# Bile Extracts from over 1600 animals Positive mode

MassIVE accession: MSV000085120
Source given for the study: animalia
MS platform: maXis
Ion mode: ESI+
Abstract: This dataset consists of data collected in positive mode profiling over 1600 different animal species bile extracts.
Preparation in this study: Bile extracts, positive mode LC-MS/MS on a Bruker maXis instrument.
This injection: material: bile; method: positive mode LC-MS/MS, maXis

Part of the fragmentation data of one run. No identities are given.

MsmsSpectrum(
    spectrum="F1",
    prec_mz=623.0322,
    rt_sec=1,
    mz=[289.943,331.954,351.960,393.969,413.975,415.972,455.985,457.983,475.994,477.989,540.006,541.008,558.018,623.032],
    rel=[84,131,116,249,149,179,200,67,229,418,1000,122,360,887]
)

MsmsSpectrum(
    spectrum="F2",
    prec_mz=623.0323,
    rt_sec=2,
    mz=[289.943,331.954,351.957,393.971,413.975,415.972,455.987,457.981,475.995,477.988,540.005,541.009,558.015,623.033],
    rel=[75,115,82,227,170,154,234,83,252,416,1000,118,351,882]
)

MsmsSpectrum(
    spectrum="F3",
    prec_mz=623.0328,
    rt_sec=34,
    mz=[331.954,351.958,353.956,393.971,413.977,415.968,455.988,457.985,475.993,477.984,540.007,541.007,558.016,623.030],
    rel=[123,86,69,253,181,139,206,63,244,411,1000,134,347,886]
)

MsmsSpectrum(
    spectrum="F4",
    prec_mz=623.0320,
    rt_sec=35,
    mz=[289.944,331.952,351.959,393.969,413.979,415.972,455.988,475.991,477.990,478.989,540.004,541.007,558.014,623.032],
    rel=[74,101,114,188,158,134,191,214,391,64,985,130,346,1000]
)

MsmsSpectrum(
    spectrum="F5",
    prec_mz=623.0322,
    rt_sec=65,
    mz=[289.944,331.954,351.959,393.971,413.975,415.973,455.986,457.982,475.991,477.989,540.006,541.007,558.018,623.033],
    rel=[83,140,92,229,149,120,218,69,230,390,1000,144,342,935]
)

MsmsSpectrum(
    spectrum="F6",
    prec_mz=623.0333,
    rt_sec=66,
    mz=[289.945,331.954,351.959,353.957,393.970,413.976,415.972,455.987,475.994,477.990,540.005,541.009,558.016,623.032],
    rel=[74,138,108,69,200,142,145,218,225,386,1000,127,344,929]
)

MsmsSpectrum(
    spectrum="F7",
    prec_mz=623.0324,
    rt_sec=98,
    mz=[289.942,331.954,351.959,393.970,413.976,415.970,455.986,457.985,475.994,477.988,540.006,541.008,558.016,623.033],
    rel=[75,141,103,257,117,160,222,58,221,438,1000,124,322,925]
)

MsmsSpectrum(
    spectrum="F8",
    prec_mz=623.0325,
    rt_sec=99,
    mz=[289.940,331.953,351.956,393.968,413.974,415.973,455.987,475.994,477.990,478.982,540.005,541.010,558.017,623.033],
    rel=[61,136,92,222,150,157,224,256,411,64,1000,116,321,804]
)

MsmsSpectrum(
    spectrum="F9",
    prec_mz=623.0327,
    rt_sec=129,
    mz=[289.944,331.955,351.958,393.969,413.976,415.973,455.986,457.982,475.994,477.989,540.007,541.003,558.017,623.031],
    rel=[97,170,113,213,186,170,242,85,265,424,1000,121,382,957]
)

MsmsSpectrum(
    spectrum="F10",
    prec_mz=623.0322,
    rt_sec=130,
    mz=[289.942,331.952,351.958,393.969,413.977,415.973,455.986,457.981,475.996,477.990,540.006,541.010,558.019,623.034],
    rel=[64,124,114,227,136,146,242,62,202,410,1000,122,341,857]
)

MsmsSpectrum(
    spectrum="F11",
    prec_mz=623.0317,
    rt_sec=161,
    mz=[287.947,289.944,331.954,351.959,393.969,413.975,415.973,455.986,475.995,477.988,540.004,541.009,558.016,623.030],
    rel=[67,103,139,101,276,160,195,225,225,445,1000,129,393,981]
)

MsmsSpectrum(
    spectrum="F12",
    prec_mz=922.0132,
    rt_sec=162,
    mz=[146.073,226.031,301.068,302.009,302.074,319.094,325.006,580.947,607.891,621.981,677.944,752.940,789.997,922.019],
    rel=[16,17,386,19,56,17,19,18,15,19,15,20,34,1000]
)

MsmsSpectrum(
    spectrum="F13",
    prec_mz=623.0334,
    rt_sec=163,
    mz=[331.954,351.957,393.971,413.978,415.970,455.989,457.982,475.993,477.990,540.006,541.008,558.018,559.021,623.033],
    rel=[115,72,214,141,167,205,77,225,418,1000,131,330,64,872]
)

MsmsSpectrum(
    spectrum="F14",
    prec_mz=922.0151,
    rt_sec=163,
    mz=[233.106,268.880,301.073,302.078,303.070,355.991,677.967,789.944,790.988,922.020],
    rel=[17,15,127,53,36,16,16,14,23,1000]
)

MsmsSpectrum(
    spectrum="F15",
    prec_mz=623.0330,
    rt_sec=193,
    mz=[287.950,289.944,331.951,351.960,393.970,413.977,415.973,455.988,475.995,477.988,540.006,541.009,558.019,623.032],
    rel=[54,83,116,111,261,165,150,189,240,393,1000,129,358,845]
)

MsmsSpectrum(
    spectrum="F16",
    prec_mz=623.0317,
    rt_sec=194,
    mz=[289.946,331.952,351.958,393.971,413.975,415.969,455.988,457.980,475.992,477.988,540.003,541.009,558.018,623.033],
    rel=[99,142,98,235,177,138,230,90,302,424,1000,117,368,991]
)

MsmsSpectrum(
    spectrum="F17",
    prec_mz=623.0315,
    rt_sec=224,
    mz=[287.950,289.943,331.954,351.961,393.969,413.979,415.971,455.984,475.993,477.990,540.006,541.012,558.020,623.032],
    rel=[57,69,128,107,236,171,128,231,246,368,1000,124,306,886]
)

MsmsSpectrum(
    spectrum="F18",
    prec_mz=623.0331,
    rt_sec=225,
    mz=[289.940,331.950,351.956,393.969,413.974,415.974,455.984,457.979,475.992,477.988,540.006,541.006,558.018,623.031],
    rel=[65,135,61,230,129,153,190,85,233,404,1000,118,298,868]
)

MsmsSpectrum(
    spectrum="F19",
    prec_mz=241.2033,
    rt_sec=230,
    mz=[95.083,121.108,123.118,124.118,139.110,140.137,141.131,141.146,156.138,183.108,184.134,185.128,203.130,204.129],
    rel=[60,74,1000,131,96,140,45,70,49,51,106,90,91,45]
)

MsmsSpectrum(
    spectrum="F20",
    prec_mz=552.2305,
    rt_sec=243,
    mz=[101.984,148.003,185.143,201.073,207.963,217.071,253.205,285.169,411.218,482.237,518.213,536.201,536.253,552.230],
    rel=[48,294,49,48,54,52,86,69,86,61,47,46,89,1000]
)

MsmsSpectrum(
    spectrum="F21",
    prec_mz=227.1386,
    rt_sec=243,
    mz=[95.044,97.029,114.058,125.017,127.013,129.063,131.978,138.055,139.060,145.092,153.063,157.062,158.061,166.018],
    rel=[52,702,330,52,63,47,70,163,48,53,61,1000,98,43]
)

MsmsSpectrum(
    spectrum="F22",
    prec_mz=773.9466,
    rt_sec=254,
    mz=[319.241,337.251,338.254,462.266,463.270,464.267,480.276,481.280,482.279,498.288,499.291,500.291,516.297,517.301],
    rel=[30,149,38,1000,298,90,424,126,42,277,84,25,96,29]
)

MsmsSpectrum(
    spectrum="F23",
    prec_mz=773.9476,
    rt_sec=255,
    mz=[319.240,337.251,338.256,462.265,463.269,464.267,480.276,481.280,482.279,498.287,499.290,500.285,516.298,517.301],
    rel=[25,168,43,1000,291,95,469,137,41,276,86,22,109,34]
)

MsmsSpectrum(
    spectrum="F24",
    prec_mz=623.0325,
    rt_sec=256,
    mz=[289.943,331.953,351.958,393.970,413.979,415.972,455.988,457.983,475.994,477.988,540.007,541.009,558.018,623.032],
    rel=[64,136,82,233,152,147,220,71,218,426,1000,131,336,991]
)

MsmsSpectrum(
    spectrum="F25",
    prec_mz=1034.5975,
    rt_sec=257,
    mz=[337.251,462.266,463.269,464.266,480.276,481.280,482.276,498.287,499.291,500.288,516.298,517.302,1031.593,1032.598],
    rel=[130,1000,325,103,527,175,54,342,111,36,125,42,56,36]
)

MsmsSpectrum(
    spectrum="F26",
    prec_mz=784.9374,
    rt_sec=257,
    mz=[337.252,462.266,463.267,464.265,480.275,481.276,498.286,499.289,502.254,520.266,521.269,538.280,539.281,540.283],
    rel=[151,860,243,74,324,94,204,57,90,180,76,1000,273,103]
)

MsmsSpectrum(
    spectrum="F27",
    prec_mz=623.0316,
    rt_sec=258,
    mz=[289.942,331.954,351.962,393.970,413.977,415.973,455.985,457.982,475.990,477.989,540.005,541.008,558.019,623.032],
    rel=[63,124,102,226,138,135,226,56,235,411,1000,130,310,955]
)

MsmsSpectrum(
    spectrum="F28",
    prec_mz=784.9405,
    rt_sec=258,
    mz=[337.249,413.261,462.265,463.270,480.272,481.276,498.290,502.258,516.294,520.272,521.272,538.279,539.279,540.288],
    rel=[203,98,910,267,430,164,135,85,88,251,76,1000,294,95]
)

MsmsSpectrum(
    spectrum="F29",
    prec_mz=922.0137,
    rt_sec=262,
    mz=[175.151,311.205,337.262,462.263,480.270,554.240,560.261,677.978,922.014],
    rel=[25,19,20,20,49,27,38,26,1000]
)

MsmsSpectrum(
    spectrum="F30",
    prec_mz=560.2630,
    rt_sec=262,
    mz=[135.108,161.129,169.994,333.155,337.249,522.216,524.227,525.226,542.237,554.253,555.250,557.252,558.243,560.264],
    rel=[18,22,27,17,36,22,57,21,20,35,38,34,64,1000]
)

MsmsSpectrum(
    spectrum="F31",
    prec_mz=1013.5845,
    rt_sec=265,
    mz=[126.026,337.250,338.255,462.267,463.217,463.265,464.273,480.215,480.276,481.280,482.279,498.287,499.291,520.274],
    rel=[94,241,80,1000,78,423,115,130,743,293,142,332,73,72]
)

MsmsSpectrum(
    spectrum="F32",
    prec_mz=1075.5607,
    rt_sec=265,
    mz=[462.263,480.287,520.267,538.237,538.283,539.245,539.298,541.250,542.238,554.215,560.263,561.266,1073.456,1075.562],
    rel=[188,126,150,126,213,68,111,78,93,70,1000,316,82,115]
)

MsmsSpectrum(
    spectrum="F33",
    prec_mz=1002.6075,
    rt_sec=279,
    mz=[339.267,464.281,465.285,466.283,467.283,482.291,483.295,500.303],
    rel=[28,1000,322,96,21,143,44,30]
)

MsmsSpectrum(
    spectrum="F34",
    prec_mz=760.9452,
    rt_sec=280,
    mz=[126.024,339.271,464.283,465.284,466.287,482.292,483.296,486.266,487.266,504.274,505.278,522.285,523.291,524.288],
    rel=[28,30,1000,243,93,106,56,251,71,216,75,532,173,61]
)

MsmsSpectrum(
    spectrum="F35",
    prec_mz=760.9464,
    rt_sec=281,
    mz=[148.003,464.281,465.286,466.281,482.290,483.293,486.261,487.270,500.302,504.273,505.271,522.286,523.288,524.281],
    rel=[28,1000,305,79,150,39,238,92,45,235,77,614,186,51]
)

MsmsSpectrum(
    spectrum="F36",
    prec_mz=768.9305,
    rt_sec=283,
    mz=[201.163,314.151,339.263,464.280,465.288,466.279,482.293,486.265,502.236,504.279,505.277,522.280,523.292,544.267],
    rel=[73,42,74,1000,282,100,114,199,75,242,57,396,146,58]
)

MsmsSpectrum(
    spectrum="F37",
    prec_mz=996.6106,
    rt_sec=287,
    mz=[339.265,464.281,465.284,466.281,482.292,483.295,500.302,501.305],
    rel=[38,1000,210,47,185,38,151,33]
)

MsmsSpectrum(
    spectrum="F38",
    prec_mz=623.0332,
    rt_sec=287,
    mz=[289.945,331.955,351.960,393.971,413.975,415.974,455.988,457.985,475.993,477.990,540.006,541.012,558.017,623.031],
    rel=[66,131,91,245,128,144,246,64,246,407,1000,118,344,906]
)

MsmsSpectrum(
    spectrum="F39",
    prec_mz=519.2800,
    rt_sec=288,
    mz=[126.022,148.004,199.022,201.163,339.267,361.249,397.269,464.282,465.286,466.284,486.264,487.266,502.231,504.272],
    rel=[75,718,105,66,212,81,415,888,193,81,1000,88,166,517]
)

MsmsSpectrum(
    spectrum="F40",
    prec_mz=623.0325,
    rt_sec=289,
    mz=[289.943,331.951,351.960,393.968,413.976,415.972,455.988,457.982,475.994,477.989,540.004,541.008,558.017,623.032],
    rel=[96,148,92,268,161,172,232,83,235,427,1000,143,326,840]
)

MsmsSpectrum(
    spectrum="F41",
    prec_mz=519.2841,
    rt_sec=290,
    mz=[126.023,148.004,199.022,208.062,339.265,397.270,464.281,465.280,466.279,486.262,487.274,502.225,504.272,519.291],
    rel=[92,635,355,107,140,289,634,190,95,1000,93,80,403,202]
)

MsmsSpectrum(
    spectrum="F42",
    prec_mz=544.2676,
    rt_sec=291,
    mz=[285.185,397.304,442.234,473.668,486.255,494.020,524.237,526.223,526.277,528.241,538.265,541.232,542.261,544.264],
    rel=[18,19,20,19,20,22,20,22,31,21,22,23,30,1000]
)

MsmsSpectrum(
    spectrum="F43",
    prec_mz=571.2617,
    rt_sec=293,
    mz=[439.320,457.322,458.342,473.298,475.338,476.328,517.238,535.217,535.256,553.190,553.248,554.251,555.272,571.265],
    rel=[28,63,30,42,184,54,38,40,29,39,146,111,33,1000]
)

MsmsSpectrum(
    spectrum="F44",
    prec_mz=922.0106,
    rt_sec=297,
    mz=[151.002,462.263,499.295,544.269,566.003,643.987,789.855,789.961,790.011,797.979,922.018],
    rel=[35,51,32,94,32,39,31,44,48,31,1000]
)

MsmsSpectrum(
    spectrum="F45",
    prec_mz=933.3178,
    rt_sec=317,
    mz=[184.081,294.241,294.279,295.284,312.207,312.288,313.239,313.281,622.029],
    rel=[71,101,655,109,120,1000,42,216,45]
)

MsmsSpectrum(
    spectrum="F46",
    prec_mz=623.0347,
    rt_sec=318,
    mz=[289.945,331.953,351.960,393.970,413.978,415.973,455.987,457.982,475.994,477.990,540.008,541.014,558.015,623.032],
    rel=[69,128,68,257,153,136,227,86,218,373,1000,123,239,903]
)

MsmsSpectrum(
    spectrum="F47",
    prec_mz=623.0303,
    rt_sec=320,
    mz=[289.944,331.956,351.961,393.968,413.975,415.972,455.986,457.984,475.994,477.991,540.006,541.012,558.015,623.033],
    rel=[86,113,93,239,151,198,244,85,256,376,1000,112,289,848]
)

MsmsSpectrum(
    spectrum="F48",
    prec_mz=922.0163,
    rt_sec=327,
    mz=[146.984,278.203,282.277,283.280,431.219,657.978,922.012],
    rel=[38,39,484,124,46,42,1000]
)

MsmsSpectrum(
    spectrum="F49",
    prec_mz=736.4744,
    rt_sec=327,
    mz=[164.938,184.071,421.243,423.286,437.102,437.190,438.201,439.197,561.288,644.005],
    rel=[59,535,66,48,70,1000,285,56,83,72]
)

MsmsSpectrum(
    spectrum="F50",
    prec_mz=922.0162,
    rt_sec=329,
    mz=[129.106,262.935,282.279,283.291,284.300,301.132,516.331,561.301,789.996,922.014],
    rel=[45,49,81,69,69,63,51,58,45,1000]
)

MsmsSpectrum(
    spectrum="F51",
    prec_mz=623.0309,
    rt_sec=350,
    mz=[289.939,331.952,351.961,353.950,393.973,413.980,415.972,455.984,475.991,477.988,540.008,541.005,558.016,623.033],
    rel=[91,129,64,80,240,168,183,172,213,352,1000,83,252,887]
)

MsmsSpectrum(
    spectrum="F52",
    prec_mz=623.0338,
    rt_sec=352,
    mz=[290.921,331.945,351.963,393.975,413.974,415.972,455.986,457.982,475.992,477.988,540.005,541.005,558.018,623.031],
    rel=[64,98,75,241,127,173,194,85,190,340,1000,155,351,968]
)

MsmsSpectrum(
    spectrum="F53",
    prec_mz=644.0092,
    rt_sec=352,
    mz=[106.069,122.062,140.073,152.073,188.089,189.096,220.037,276.060,294.072,339.286,340.288,459.246,558.303,558.334],
    rel=[79,157,150,111,527,92,94,75,97,1000,269,96,135,156]
)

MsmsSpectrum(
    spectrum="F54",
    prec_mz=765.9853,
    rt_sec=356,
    mz=[104.107,184.073,459.178,459.247,460.243,478.330,496.347,497.345,518.197,518.319,519.232,519.318,520.321,521.332],
    rel=[736,259,88,562,174,61,156,95,74,1000,40,284,40,47]
)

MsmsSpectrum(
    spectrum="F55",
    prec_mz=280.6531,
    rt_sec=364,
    mz=[104.107,112.991,149.016,163.014,167.023,184.074,190.963,192.962,210.968,216.980,228.980,240.099,246.981,258.043],
    rel=[206,78,177,72,112,1000,136,81,74,267,227,117,105,84]
)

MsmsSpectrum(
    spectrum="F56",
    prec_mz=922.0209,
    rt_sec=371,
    mz=[104.108,184.073,260.967,283.896,305.187,532.268,532.321,560.267,626.786,634.074,789.995,922.016],
    rel=[65,124,55,53,55,66,53,64,51,51,55,1000]
)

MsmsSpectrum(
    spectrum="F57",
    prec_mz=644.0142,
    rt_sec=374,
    mz=[122.059,140.071,152.070,170.083,184.074,188.090,206.102,220.037,294.074,341.302,342.307,542.285,542.329,560.325],
    rel=[101,129,76,80,142,537,92,165,83,1000,234,77,154,174]
)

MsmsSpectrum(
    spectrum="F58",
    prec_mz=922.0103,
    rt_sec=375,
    mz=[104.109,135.002,193.099,199.006,343.221,365.216,390.206,462.961,475.038,519.336,594.240,677.991,732.220,922.012],
    rel=[70,52,49,56,61,58,61,52,50,50,52,67,61,1000]
)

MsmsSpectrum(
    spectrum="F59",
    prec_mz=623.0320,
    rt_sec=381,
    mz=[184.074,289.942,331.949,351.963,393.968,413.972,415.971,455.983,475.996,477.991,540.005,541.009,558.015,623.029],
    rel=[108,108,121,90,299,187,158,251,211,473,1000,120,338,964]
)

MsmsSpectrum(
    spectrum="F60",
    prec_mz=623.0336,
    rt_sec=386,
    mz=[184.075,289.939,331.943,351.956,393.970,413.976,415.970,455.985,475.992,477.987,540.006,541.001,558.020,623.033],
    rel=[122,86,97,103,385,182,184,212,285,562,1000,132,392,903]
)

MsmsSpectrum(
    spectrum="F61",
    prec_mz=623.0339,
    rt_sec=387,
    mz=[184.072,289.942,331.953,351.962,393.970,413.983,415.971,455.986,475.992,477.988,540.004,541.003,558.015,623.032],
    rel=[256,100,164,123,270,142,164,244,239,450,1000,131,359,850]
)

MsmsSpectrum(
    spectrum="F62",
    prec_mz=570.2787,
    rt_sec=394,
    mz=[95.083,124.938,167.979,184.072,463.236,465.123,465.235,466.233,483.246,484.244,510.250,513.281,513.315,570.276],
    rel=[73,96,95,95,76,75,1000,266,624,149,89,142,74,95]
)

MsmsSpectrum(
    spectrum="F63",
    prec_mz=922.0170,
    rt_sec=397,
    mz=[164.923,184.045,184.081,301.142,302.148,303.128,341.204,575.174,592.276,614.993,643.977,644.026,805.302,922.010],
    rel=[60,66,86,436,93,63,63,61,60,64,60,75,56,1000]
)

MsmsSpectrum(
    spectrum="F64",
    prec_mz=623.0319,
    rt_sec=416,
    mz=[289.943,291.938,331.949,351.963,393.970,413.972,415.970,455.987,475.995,477.989,540.008,541.009,558.015,623.031],
    rel=[91,76,151,76,245,158,123,295,251,457,1000,118,349,836]
)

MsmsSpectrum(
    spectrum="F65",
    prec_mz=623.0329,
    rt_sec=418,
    mz=[125.991,289.942,331.951,351.958,393.968,413.974,415.975,455.990,475.996,477.990,540.006,541.011,558.017,623.033],
    rel=[77,127,189,100,226,193,162,253,308,516,1000,155,349,998]
)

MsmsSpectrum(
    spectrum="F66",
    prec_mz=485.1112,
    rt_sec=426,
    mz=[95.056,184.074,227.021,227.042,255.235,262.987,263.049,265.264,301.063,319.115,341.305,375.139,375.173,485.112],
    rel=[52,97,47,47,61,54,152,51,186,196,45,88,146,1000]
)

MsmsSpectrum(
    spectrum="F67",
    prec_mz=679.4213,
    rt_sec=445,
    mz=[134.992,135.010,184.056,184.074,200.948,220.048,226.954,246.912,318.145,679.413],
    rel=[52,68,80,73,82,56,77,52,63,1000]
)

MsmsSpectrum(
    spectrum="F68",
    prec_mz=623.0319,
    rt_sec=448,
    mz=[289.941,331.951,351.964,393.967,413.971,415.964,455.991,457.982,475.989,477.990,540.007,541.011,558.017,623.032],
    rel=[89,168,163,289,198,168,211,109,209,528,969,169,297,1000]
)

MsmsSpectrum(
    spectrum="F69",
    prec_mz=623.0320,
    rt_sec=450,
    mz=[311.948,331.952,333.944,351.957,393.968,413.969,415.973,455.982,475.992,477.990,540.005,541.001,558.017,623.032],
    rel=[86,162,97,91,341,194,174,177,225,413,1000,98,318,990]
)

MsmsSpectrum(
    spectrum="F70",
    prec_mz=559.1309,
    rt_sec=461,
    mz=[138.062,149.148,167.035,184.075,207.031,223.067,224.034,283.051,285.008,299.066,303.026,357.067,459.243,559.127],
    rel=[35,27,30,29,52,60,28,28,40,53,30,40,30,1000]
)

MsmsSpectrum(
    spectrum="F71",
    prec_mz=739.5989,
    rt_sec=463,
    mz=[125.000,146.976,184.036,184.073,185.077,186.082,200.955,264.265,336.928,381.295,382.228,382.320,557.507,559.450],
    rel=[46,109,70,1000,350,143,43,58,46,151,70,50,53,48]
)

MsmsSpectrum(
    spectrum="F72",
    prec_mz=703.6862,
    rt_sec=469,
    mz=[98.988,184.075,185.068,186.077,226.951,259.937,361.271,363.329,364.293,364.335,365.139,365.267,466.204,644.002],
    rel=[25,1000,32,30,105,22,28,352,23,107,117,24,22,30]
)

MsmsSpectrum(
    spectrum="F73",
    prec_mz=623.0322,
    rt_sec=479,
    mz=[289.935,329.962,331.950,351.952,393.959,413.977,415.967,455.984,475.996,477.990,540.007,541.004,558.017,623.033],
    rel=[109,99,113,119,214,233,121,320,261,412,1000,227,359,810]
)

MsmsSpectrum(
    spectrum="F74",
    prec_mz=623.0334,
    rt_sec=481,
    mz=[331.948,333.947,351.952,373.958,393.974,413.976,415.974,455.984,475.987,477.992,540.007,541.016,558.019,623.032],
    rel=[145,83,121,99,110,155,99,213,173,324,893,76,364,1000]
)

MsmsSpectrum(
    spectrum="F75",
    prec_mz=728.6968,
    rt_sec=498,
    mz=[137.139,184.074,185.078,200.947,216.920,252.881,360.319,361.295,391.221,391.361,392.280,392.367,393.304,393.351],
    rel=[40,802,45,59,34,28,145,29,33,1000,32,411,66,56]
)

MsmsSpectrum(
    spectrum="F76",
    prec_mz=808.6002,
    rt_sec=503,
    mz=[135.004,146.980,184.025,184.073,185.074,200.953,207.980,526.246,604.495,625.533,626.536,748.576,749.462,749.504],
    rel=[57,143,37,1000,41,121,40,60,47,77,59,58,53,77]
)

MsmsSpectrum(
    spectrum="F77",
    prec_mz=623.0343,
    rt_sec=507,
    mz=[216.926,331.948,351.965,353.951,393.966,413.974,415.972,455.989,475.996,477.987,540.007,541.019,558.023,623.034],
    rel=[131,232,170,135,238,183,120,155,249,403,860,117,359,1000]
)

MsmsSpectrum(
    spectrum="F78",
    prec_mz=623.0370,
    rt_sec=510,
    mz=[226.950,289.931,351.959,393.965,413.971,415.981,455.989,476.001,477.984,540.009,541.003,558.018,559.019,623.032],
    rel=[106,96,176,202,231,133,191,177,336,1000,97,235,95,733]
)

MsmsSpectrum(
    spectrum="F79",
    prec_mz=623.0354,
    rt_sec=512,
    mz=[216.916,226.951,331.943,351.963,393.961,413.980,415.974,455.991,476.000,477.985,540.009,541.002,558.020,623.034],
    rel=[126,160,135,155,142,223,182,358,196,394,1000,219,234,899]
)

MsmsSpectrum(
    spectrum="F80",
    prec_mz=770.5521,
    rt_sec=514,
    mz=[135.001,146.980,158.966,184.072,226.951,336.924,362.914,394.889,430.903,498.837,587.488,711.480,712.493,768.562],
    rel=[83,140,88,1000,466,80,194,83,107,83,98,179,86,93]
)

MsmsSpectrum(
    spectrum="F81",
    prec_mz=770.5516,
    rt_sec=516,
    mz=[146.980,158.962,184.072,200.948,216.912,226.952,362.924,565.507,587.493,767.083,767.132,768.068,768.130,770.559],
    rel=[366,199,1000,168,130,536,139,82,118,93,224,194,395,123]
)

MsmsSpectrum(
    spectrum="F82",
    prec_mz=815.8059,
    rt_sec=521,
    mz=[184.073,216.924,226.954,419.282,419.394,420.399,421.231,421.403],
    rel=[434,21,30,27,1000,301,77,35]
)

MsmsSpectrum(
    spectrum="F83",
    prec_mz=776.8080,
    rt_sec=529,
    mz=[135.005,146.979,158.962,184.075,185.070,200.947,216.919,226.950,234.915,310.916,311.920,336.913,378.919,437.148],
    rel=[55,106,51,1000,76,260,63,178,52,65,46,83,49,48]
)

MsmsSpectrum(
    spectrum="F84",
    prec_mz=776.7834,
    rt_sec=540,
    mz=[134.998,146.982,158.962,184.072,185.072,200.953,216.923,226.950,232.913,264.269,266.997,310.929,336.927,355.078],
    rel=[127,140,125,1000,137,483,88,233,86,92,72,121,113,89]
)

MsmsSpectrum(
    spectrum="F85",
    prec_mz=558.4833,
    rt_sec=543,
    mz=[158.960,184.886,200.946,216.920,218.920,226.950,227.949,264.269,282.280,300.293,341.195,422.239,558.481],
    rel=[229,80,113,357,143,339,67,58,76,57,48,65,1000]
)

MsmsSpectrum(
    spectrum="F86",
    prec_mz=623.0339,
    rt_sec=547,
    mz=[158.963,216.921,226.953,289.945,329.957,393.972,415.968,455.987,475.996,477.998,539.919,540.009,558.013,623.041],
    rel=[248,769,445,211,197,515,299,345,329,329,243,905,459,1000]
)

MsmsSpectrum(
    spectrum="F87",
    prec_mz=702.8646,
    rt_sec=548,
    mz=[134.999,158.966,184.074,200.952,216.925,226.951,232.913,243.138,243.937,294.936,302.934,362.923,365.115,430.912],
    rel=[60,352,504,182,90,1000,47,49,61,55,54,79,60,51]
)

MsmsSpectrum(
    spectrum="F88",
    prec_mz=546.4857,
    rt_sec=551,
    mz=[107.966,135.000,158.962,176.065,206.888,216.922,217.931,218.924,227.955,320.856,543.403,544.238,544.582,546.478],
    rel=[69,97,53,57,64,416,108,110,76,60,66,59,63,1000]
)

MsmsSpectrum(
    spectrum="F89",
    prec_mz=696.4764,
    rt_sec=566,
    mz=[200.957,216.921,218.922,226.948,560.377,560.500,561.499,562.509],
    rel=[20,26,34,41,64,1000,298,125]
)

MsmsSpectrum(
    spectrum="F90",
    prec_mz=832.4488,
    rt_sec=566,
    mz=[158.963,159.967,164.919,184.083,200.955,216.918,218.918,226.951,227.959,228.953,294.938,422.870,560.496,561.514],
    rel=[413,44,26,25,29,55,73,1000,45,49,120,37,138,59]
)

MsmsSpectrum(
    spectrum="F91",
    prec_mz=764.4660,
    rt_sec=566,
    mz=[158.963,184.074,200.955,216.922,226.906,226.953,227.958,244.974,286.961,351.074,362.927,422.891,560.497,561.496],
    rel=[1000,190,143,234,104,877,59,56,56,41,49,47,411,198]
)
